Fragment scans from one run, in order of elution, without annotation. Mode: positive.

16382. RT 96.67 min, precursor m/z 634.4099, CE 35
378.3509 <2> | 493.4562 <100> | 536.4658 <2> | 615.8080 <5> | 616.4382 <66> | 617.3244 <2>

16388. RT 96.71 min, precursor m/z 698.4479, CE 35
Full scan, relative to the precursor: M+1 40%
335.2697 <3> | 409.4344 <5> | 483.4530 <12> | 501.3584 <100> | 519.3920 <8> | 599.5881 <18> | 600.6584 <7> | 645.2967 <30> | 663.1075 <5> | 680.5724 <3>

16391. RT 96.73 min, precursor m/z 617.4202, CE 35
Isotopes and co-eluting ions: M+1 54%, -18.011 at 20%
221.2401 <5> | 377.1494 <6> | 391.3318 <5> | 431.4265 <21> | 523.5306 <7> | 541.2510 <8> | 559.4814 <12> | 575.7086 <7> | 581.4489 <12> | 599.5036 <100>

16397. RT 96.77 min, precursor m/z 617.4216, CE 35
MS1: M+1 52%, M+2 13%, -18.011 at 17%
221.0524 <7> | 263.2447 <6> | 363.1429 <5> | 365.3298 <6> | 377.3712 <6> | 391.3409 <6> | 431.2916 <17> | 559.5547 <10> | 581.5222 <8> | 599.3466 <100>

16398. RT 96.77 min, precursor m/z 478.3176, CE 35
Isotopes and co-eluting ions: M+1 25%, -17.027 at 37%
225.1859 <43> | 306.3821 <40> | 393.3914 <41> | 404.8897 <64> | 417.9938 <35> | 419.4890 <68> | 420.4836 <40> | 450.4415 <42> | 460.1776 <95> | 461.1394 <100>

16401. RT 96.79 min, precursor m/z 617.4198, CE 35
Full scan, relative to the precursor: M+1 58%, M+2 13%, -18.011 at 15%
225.1585 <4> | 235.1102 <9> | 311.2447 <8> | 364.4390 <7> | 391.3894 <6> | 431.3629 <18> | 525.5775 <5> | 559.4709 <11> | 581.4549 <7> | 599.5205 <100>

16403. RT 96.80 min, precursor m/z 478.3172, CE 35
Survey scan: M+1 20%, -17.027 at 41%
155.0457 <13> | 238.2165 <22> | 253.2042 <10> | 370.1151 <17> | 379.1284 <11> | 419.3766 <30> | 442.6816 <28> | 449.5426 <13> | 460.4510 <100> | 461.3900 <27>

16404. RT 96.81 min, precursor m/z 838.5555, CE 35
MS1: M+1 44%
313.3262 <100> | 337.3274 <42> | 540.6772 <11> | 541.4570 <65> | 565.2886 <33> | 574.9385 <10> | 575.5676 <79> | 577.4526 <12> | 593.9024 <7> | 803.4560 <14>

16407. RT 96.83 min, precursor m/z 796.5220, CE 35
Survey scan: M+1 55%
501.5522 <12> | 502.5238 <13> | 546.8938 <13> | 589.3777 <13> | 616.4349 <16> | 718.5618 <14> | 736.8616 <49> | 737.5641 <100> | 778.6705 <19> | 779.3071 <15>

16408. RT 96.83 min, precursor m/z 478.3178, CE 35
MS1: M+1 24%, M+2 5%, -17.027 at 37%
240.2506 <21> | 293.3551 <23> | 390.3417 <59> | 419.0679 <24> | 432.4994 <29> | 442.5023 <40> | 448.2689 <23> | 450.4502 <27> | 459.5456 <25> | 460.4232 <100>

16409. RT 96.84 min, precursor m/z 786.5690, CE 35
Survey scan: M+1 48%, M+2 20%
313.3328 <2> | 389.4059 <5> | 489.5031 <2> | 645.5809 <100>

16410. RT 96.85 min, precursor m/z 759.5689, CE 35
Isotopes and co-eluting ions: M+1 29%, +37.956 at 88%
479.5197 <3> | 481.3358 <22> | 483.2880 <3> | 519.3129 <100> | 520.4349 <8> | 596.5443 <3> | 597.3434 <3> | 687.5956 <3> | 699.5169 <4> | 741.4808 <10>

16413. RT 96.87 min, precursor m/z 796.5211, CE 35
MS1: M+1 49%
329.2396 <15> | 479.4097 <14> | 547.5212 <13> | 634.3010 <18> | 693.3931 <14> | 718.5566 <11> | 737.4315 <100> | 743.3763 <12> | 761.1053 <10> | 778.4510 <31>

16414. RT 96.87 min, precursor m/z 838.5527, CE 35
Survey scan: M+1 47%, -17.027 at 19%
245.1847 <4> | 313.3730 <100> | 331.1054 <14> | 337.3107 <34> | 541.2541 <55> | 565.2678 <34> | 575.4874 <73> | 593.4627 <4> | 803.5104 <12> | 821.3833 <5>

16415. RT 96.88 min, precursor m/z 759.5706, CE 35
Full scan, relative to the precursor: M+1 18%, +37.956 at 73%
341.9225 <3> | 387.2077 <3> | 481.2171 <24> | 502.3391 <3> | 519.4370 <100> | 520.5628 <7> | 597.5530 <3> | 685.2869 <4> | 699.4528 <4> | 741.4706 <10>

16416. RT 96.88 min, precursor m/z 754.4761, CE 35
296.8707 <13> | 489.5800 <17> | 521.2427 <28> | 539.4645 <26> | 557.4123 <100> | 575.6985 <29> | 592.0607 <19> | 701.5303 <13> | 736.3088 <18> | 737.3383 <12>

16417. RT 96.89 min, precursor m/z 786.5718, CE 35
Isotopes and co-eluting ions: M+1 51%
389.3451 <6> | 489.4170 <3> | 645.4875 <100>

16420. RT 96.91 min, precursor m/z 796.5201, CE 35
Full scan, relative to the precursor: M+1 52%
316.0862 <19> | 491.1531 <16> | 505.3846 <11> | 547.6507 <18> | 616.3417 <13> | 736.8239 <22> | 737.4833 <100> | 761.2407 <14> | 769.4417 <14> | 778.5102 <19>

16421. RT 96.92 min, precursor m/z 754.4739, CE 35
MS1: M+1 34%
405.4949 <10> | 539.2364 <25> | 557.4688 <100> | 575.0905 <8> | 592.3739 <27> | 624.2698 <9> | 642.3837 <12> | 701.2658 <14> | 719.2719 <13> | 736.0834 <12>

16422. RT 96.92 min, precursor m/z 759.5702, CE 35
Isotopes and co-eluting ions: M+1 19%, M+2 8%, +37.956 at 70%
265.0344 <3> | 403.2773 <3> | 481.3997 <29> | 503.5204 <4> | 519.3458 <100> | 520.3649 <6> | 527.4346 <3> | 691.7055 <3> | 723.3807 <3> | 741.4523 <6>

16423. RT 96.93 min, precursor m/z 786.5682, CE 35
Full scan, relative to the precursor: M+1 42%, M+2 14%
389.3687 <6> | 489.4386 <2> | 575.6374 <2> | 645.5184 <100> | 743.3609 <2>

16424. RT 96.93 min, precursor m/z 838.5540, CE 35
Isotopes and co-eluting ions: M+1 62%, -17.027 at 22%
313.2226 <97> | 330.9011 <9> | 337.4039 <54> | 467.2721 <9> | 541.3188 <85> | 565.2420 <45> | 575.5582 <100> | 577.5815 <6> | 803.4911 <35> | 821.4543 <10>

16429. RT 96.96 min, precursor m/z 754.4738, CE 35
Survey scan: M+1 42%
489.3380 <29> | 499.2646 <12> | 529.5085 <11> | 538.6532 <8> | 539.5065 <37> | 557.4518 <100> | 592.5350 <20> | 701.4703 <9> | 719.4290 <26> | 736.2770 <11>

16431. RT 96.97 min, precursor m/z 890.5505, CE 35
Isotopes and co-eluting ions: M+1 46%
426.0764 <36> | 515.2556 <32> | 531.5386 <85> | 668.6252 <42> | 675.4449 <100> | 728.2255 <29> | 760.6840 <28> | 830.3456 <28> | 837.7552 <31> | 844.5235 <43>

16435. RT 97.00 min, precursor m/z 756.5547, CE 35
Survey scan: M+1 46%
335.1757 <11> | 338.3239 <10> | 422.2711 <17> | 478.4591 <41> | 496.3528 <100> | 500.4593 <68> | 559.5123 <20> | 615.4847 <32> | 702.4661 <17> | 720.4695 <17>

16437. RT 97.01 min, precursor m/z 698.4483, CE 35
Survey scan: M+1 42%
353.2755 <14> | 484.3237 <19> | 501.7479 <17> | 502.4453 <100> | 600.4713 <29> | 628.4565 <20> | 645.6674 <29> | 646.4420 <62> | 663.9212 <33> | 681.2496 <23>

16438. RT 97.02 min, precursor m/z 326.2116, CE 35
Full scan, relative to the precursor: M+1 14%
183.9829 <12> | 198.0631 <100> | 226.0835 <14> | 227.0786 <21> | 240.1102 <17> | 266.2047 <16> | 283.2446 <44> | 284.3375 <67> | 298.2362 <19> | 308.1902 <63>

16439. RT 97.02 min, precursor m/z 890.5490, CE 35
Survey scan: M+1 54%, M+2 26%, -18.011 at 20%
531.4596 <100> | 595.0188 <36> | 633.5202 <44> | 657.4797 <38> | 660.8416 <39> | 675.6224 <83> | 754.3015 <51> | 756.3546 <53> | 786.0930 <40> | 847.0242 <36>

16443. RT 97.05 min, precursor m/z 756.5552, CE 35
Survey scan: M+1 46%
417.2314 <10> | 478.3740 <64> | 496.4231 <100> | 500.4221 <75> | 504.0807 <10> | 558.5711 <10> | 565.4288 <10> | 615.5018 <26> | 688.6743 <10> | 737.2734 <20>

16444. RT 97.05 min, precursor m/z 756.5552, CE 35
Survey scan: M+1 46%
478.4468 <30> | 496.2867 <87> | 497.3807 <13> | 500.4672 <100> | 501.6113 <23> | 518.3292 <15> | 549.3729 <9> | 573.3661 <26> | 622.4561 <8> | 699.6016 <10>

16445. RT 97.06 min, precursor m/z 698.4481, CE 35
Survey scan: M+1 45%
335.3121 <5> | 409.4089 <4> | 483.3978 <12> | 501.3980 <100> | 519.3977 <12> | 599.5289 <19> | 600.6706 <7> | 645.4478 <45> | 663.5538 <5> | 680.2079 <4>

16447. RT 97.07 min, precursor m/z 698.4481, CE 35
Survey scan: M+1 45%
484.5261 <9> | 501.5154 <17> | 502.5072 <100> | 600.4736 <13> | 601.6635 <11> | 646.5723 <24> | 663.4649 <18> | 664.4070 <11> | 680.6401 <11> | 681.7227 <9>

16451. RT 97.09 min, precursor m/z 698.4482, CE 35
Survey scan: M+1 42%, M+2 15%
409.3616 <5> | 427.4865 <4> | 483.4521 <9> | 501.4745 <100> | 519.4399 <12> | 599.5384 <19> | 600.4319 <9> | 645.3487 <40> | 663.3069 <10> | 679.7798 <5>

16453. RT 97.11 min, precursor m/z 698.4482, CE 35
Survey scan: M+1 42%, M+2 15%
392.3578 <7> | 484.3425 <9> | 501.4598 <16> | 502.4454 <100> | 600.5849 <35> | 601.6622 <11> | 645.9451 <17> | 646.6314 <32> | 669.8629 <8> | 681.0280 <20>

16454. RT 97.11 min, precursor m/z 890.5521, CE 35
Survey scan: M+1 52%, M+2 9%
345.4156 <23> | 449.3788 <19> | 531.4203 <100> | 630.6299 <17> | 675.6172 <24> | 682.4150 <20> | 708.2241 <16> | 799.2122 <24> | 804.2045 <18> | 854.9788 <20>

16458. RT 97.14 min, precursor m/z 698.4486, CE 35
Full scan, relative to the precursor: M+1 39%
335.2815 <3> | 483.4916 <11> | 501.4031 <100> | 519.4589 <14> | 599.5720 <18> | 600.5349 <19> | 627.3978 <4> | 645.3693 <40> | 663.3431 <12> | 679.8387 <3>

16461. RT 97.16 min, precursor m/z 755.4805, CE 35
489.4944 <16> | 539.3332 <15> | 540.6407 <16> | 557.4141 <100> | 558.5131 <49> | 576.4531 <11> | 643.5516 <15> | 719.9720 <17> | 735.8078 <11> | 737.1469 <37>

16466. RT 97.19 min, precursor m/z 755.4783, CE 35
447.3762 <19> | 489.4937 <15> | 539.3629 <37> | 540.4258 <19> | 557.3990 <100> | 558.4698 <64> | 593.3622 <26> | 643.5541 <22> | 702.2767 <16> | 737.5226 <31>

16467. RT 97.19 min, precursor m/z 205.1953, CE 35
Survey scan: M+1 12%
80.9261 <11> | 94.9234 <28> | 107.0715 <8> | 109.0610 <37> | 120.9834 <58> | 122.9710 <12> | 135.0635 <41> | 149.0980 <100> | 163.1473 <14> | 177.1599 <3>

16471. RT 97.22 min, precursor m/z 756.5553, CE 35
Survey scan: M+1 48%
478.3631 <31> | 481.3165 <39> | 496.6790 <22> | 497.3897 <23> | 501.4172 <16> | 519.2944 <100> | 526.2773 <13> | 578.7794 <14> | 684.2739 <14> | 741.1306 <16>

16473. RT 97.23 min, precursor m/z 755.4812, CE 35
489.5706 <15> | 490.3961 <16> | 540.4525 <30> | 557.3296 <56> | 558.4649 <100> | 575.3698 <21> | 593.1457 <19> | 702.4508 <22> | 720.2206 <32> | 736.4933 <15>

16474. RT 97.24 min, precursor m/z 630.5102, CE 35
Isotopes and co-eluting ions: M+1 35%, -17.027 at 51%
335.4150 <17> | 337.3375 <6> | 371.7594 <3> | 421.2865 <4> | 503.5700 <5> | 521.5698 <3> | 539.5499 <6> | 595.6071 <22> | 612.3976 <12> | 613.5269 <100>

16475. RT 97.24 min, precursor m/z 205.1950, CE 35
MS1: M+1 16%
81.0078 <13> | 94.9799 <29> | 107.0152 <9> | 108.9943 <38> | 121.0319 <64> | 122.9930 <15> | 135.0186 <45> | 149.0400 <100> | 163.0534 <16> | 177.0713 <3>

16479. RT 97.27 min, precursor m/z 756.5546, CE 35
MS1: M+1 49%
265.3069 <13> | 478.3901 <10> | 481.3616 <49> | 497.3426 <16> | 501.4023 <40> | 502.4516 <19> | 519.3837 <100> | 596.6282 <24> | 695.6118 <14> | 740.6857 <12>

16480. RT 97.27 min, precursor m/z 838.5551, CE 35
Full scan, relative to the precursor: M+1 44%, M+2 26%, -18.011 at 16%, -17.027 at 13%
263.2960 <13> | 313.3206 <100> | 337.3001 <63> | 339.3942 <9> | 467.3481 <10> | 541.2726 <66> | 565.2469 <37> | 575.4744 <82> | 577.7331 <7> | 803.4119 <22>

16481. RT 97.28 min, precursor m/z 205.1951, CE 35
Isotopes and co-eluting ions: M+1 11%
80.9524 <12> | 94.9828 <28> | 107.0101 <7> | 109.0950 <35> | 120.9491 <60> | 123.1065 <11> | 135.0119 <39> | 149.1112 <100> | 163.0600 <13> | 177.0966 <3>

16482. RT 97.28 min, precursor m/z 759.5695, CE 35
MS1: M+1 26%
481.2329 <47> | 482.3942 <3> | 519.4845 <100> | 520.4114 <11> | 700.1761 <2> | 741.5486 <2>

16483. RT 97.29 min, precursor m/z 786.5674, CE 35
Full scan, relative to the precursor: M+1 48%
389.3881 <7> | 645.4938 <100> | 743.4513 <2>

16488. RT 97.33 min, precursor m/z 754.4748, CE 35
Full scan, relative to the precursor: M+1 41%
297.1705 <12> | 489.0631 <18> | 539.2816 <31> | 557.4683 <100> | 575.4948 <32> | 592.3753 <20> | 701.6177 <21> | 718.5219 <8> | 719.5016 <7> | 735.4376 <7>

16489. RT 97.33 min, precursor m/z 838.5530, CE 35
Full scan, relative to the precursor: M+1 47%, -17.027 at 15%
313.2869 <100> | 337.3488 <29> | 339.1713 <9> | 541.2882 <85> | 565.2800 <46> | 575.4630 <70> | 577.5938 <11> | 610.3738 <6> | 803.3822 <6> | 821.4099 <11>

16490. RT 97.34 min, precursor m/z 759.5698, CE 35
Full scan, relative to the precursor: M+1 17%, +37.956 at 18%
481.2776 <70> | 482.2616 <5> | 486.2913 <2> | 519.3100 <100> | 520.3864 <10> | 544.8446 <2> | 741.4696 <2>

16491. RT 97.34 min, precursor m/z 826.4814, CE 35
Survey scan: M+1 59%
235.0857 <10> | 278.9242 <25> | 322.9346 <15> | 366.9661 <12> | 454.9890 <7> | 513.1913 <6> | 533.2623 <6> | 535.4612 <12> | 586.9432 <7> | 629.0737 <100>

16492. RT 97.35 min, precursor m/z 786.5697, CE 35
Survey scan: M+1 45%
313.3615 <3> | 389.3423 <7> | 645.5141 <100> | 743.3531 <3>

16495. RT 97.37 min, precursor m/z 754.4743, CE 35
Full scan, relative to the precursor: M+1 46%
489.5201 <26> | 521.4022 <9> | 539.3696 <35> | 556.8942 <25> | 557.5154 <100> | 574.4161 <13> | 575.3622 <17> | 592.2537 <28> | 701.2340 <12> | 719.3668 <27>

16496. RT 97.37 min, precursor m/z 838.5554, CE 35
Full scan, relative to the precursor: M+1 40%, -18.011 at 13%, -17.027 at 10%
313.2850 <100> | 337.2692 <37> | 339.1751 <5> | 541.2339 <69> | 565.4022 <37> | 574.9712 <11> | 575.6058 <40> | 766.9303 <5> | 803.3925 <30> | 821.3597 <6>

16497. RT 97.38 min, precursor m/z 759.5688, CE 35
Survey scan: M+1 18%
453.3424 <2> | 469.2319 <3> | 481.2652 <92> | 519.3680 <100> | 520.3211 <9> | 597.3138 <5> | 678.2982 <3> | 691.6287 <6> | 699.4731 <6> | 741.6472 <7>

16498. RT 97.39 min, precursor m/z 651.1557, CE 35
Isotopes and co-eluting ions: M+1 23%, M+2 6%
271.1090 <100> | 433.1315 <6> | 475.2347 <4> | 519.1172 <68> | 565.0652 <6> | 632.7358 <3> | 633.5737 <2>

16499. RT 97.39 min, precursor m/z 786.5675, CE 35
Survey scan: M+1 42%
313.2885 <3> | 389.3712 <8> | 575.4722 <2> | 645.0521 <11> | 645.6621 <100> | 743.4407 <3>

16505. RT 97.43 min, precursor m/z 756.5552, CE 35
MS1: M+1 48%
314.2311 <8> | 475.4688 <8> | 478.4475 <41> | 479.2410 <8> | 496.3293 <70> | 497.0081 <16> | 500.3271 <100> | 573.5070 <16> | 599.1812 <9> | 646.5799 <7>

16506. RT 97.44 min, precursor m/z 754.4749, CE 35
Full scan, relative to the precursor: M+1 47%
397.4541 <9> | 465.4242 <8> | 489.4814 <16> | 539.4886 <47> | 557.4140 <100> | 574.2673 <9> | 592.4061 <18> | 650.7872 <9> | 701.1650 <8> | 719.4547 <20>

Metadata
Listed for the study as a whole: Petroselinum crispum, blank sample
MS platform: LTQ-FT (Thermo Fisher Scientific)
Sample: tissue: shoot; treatment: greenhouse grown, 34S labeled; organism: Petroselinum crispum; cultivar: Paramount
Title: LC-MS analysis of parsley
